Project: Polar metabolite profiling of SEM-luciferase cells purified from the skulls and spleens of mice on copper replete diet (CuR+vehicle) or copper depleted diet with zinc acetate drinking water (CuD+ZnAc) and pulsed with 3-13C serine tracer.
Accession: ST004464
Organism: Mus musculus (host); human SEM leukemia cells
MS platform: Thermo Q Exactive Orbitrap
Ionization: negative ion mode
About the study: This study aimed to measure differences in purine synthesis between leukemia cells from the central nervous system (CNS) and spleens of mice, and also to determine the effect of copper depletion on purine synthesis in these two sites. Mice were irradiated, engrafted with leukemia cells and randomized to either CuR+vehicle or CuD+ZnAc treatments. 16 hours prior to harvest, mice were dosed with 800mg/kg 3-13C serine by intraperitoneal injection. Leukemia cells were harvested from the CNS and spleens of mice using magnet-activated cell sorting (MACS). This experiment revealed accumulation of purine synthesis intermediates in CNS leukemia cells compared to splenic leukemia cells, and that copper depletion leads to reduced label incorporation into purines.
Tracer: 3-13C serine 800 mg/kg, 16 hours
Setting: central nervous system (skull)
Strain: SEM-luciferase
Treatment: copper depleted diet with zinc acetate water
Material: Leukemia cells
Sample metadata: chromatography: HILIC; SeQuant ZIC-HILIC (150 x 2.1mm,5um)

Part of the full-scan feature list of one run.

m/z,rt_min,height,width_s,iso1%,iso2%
185.970,8.88,4.7e5,23,-,-
490.552,8.88,3.4e5,13,-,-
143.108,8.88,3.4e5,20,-,-
114.056,8.88,3.3e5,11,-,-
226.018,8.89,1.4e6,163,-,-
308.982,8.89,8.4e5,22,-,-
108.992,8.89,8.0e5,93,-,-
229.987,8.89,6.6e5,20,-,-
572.002,8.89,6.2e5,14,-,-
407.084,8.89,4.9e5,9,-,-
144.002,8.89,4.8e5,8,-,-
409.009,8.89,4.1e5,33,-,-
98.967,8.91,1.2e6,53,-,-
136.041,8.91,8.4e5,21,-,-
306.067,8.91,6.5e5,14,-,-
156.996,8.91,4.0e5,36,-,-
174.983,8.91,3.8e5,10,-,-
174.963,8.93,2.5e6,13,-,-
175.089,8.93,1.9e6,5,-,-
261.062,8.93,1.1e6,36,-,-
198.986,8.93,1.1e6,7,-,-
300.050,8.93,1.1e6,15,-,-
228.997,8.93,6.5e5,28,-,-
284.268,8.93,5.9e5,32,-,-
166.023,8.93,5.7e5,18,-,-
114.020,8.93,5.4e5,23,-,-
321.084,8.93,5.2e5,26,-,-
137.025,8.93,4.7e5,131,-,-
701.073,8.93,3.6e5,9,-,-
453.016,8.93,2.9e5,14,-,-
453.090,8.95,1.0e6,21,-,-
183.971,8.95,1.0e6,24,-,-
396.972,8.95,8.3e5,14,-,-
151.994,8.95,7.4e5,32,-,-
686.125,8.95,6.4e5,17,-,-
361.023,8.95,6.0e5,24,-,-
475.068,8.95,5.7e5,17,-,-
309.061,8.95,5.1e5,16,-,-
352.974,8.95,4.4e5,25,-,-
528.042,8.95,4.2e5,11,-,-
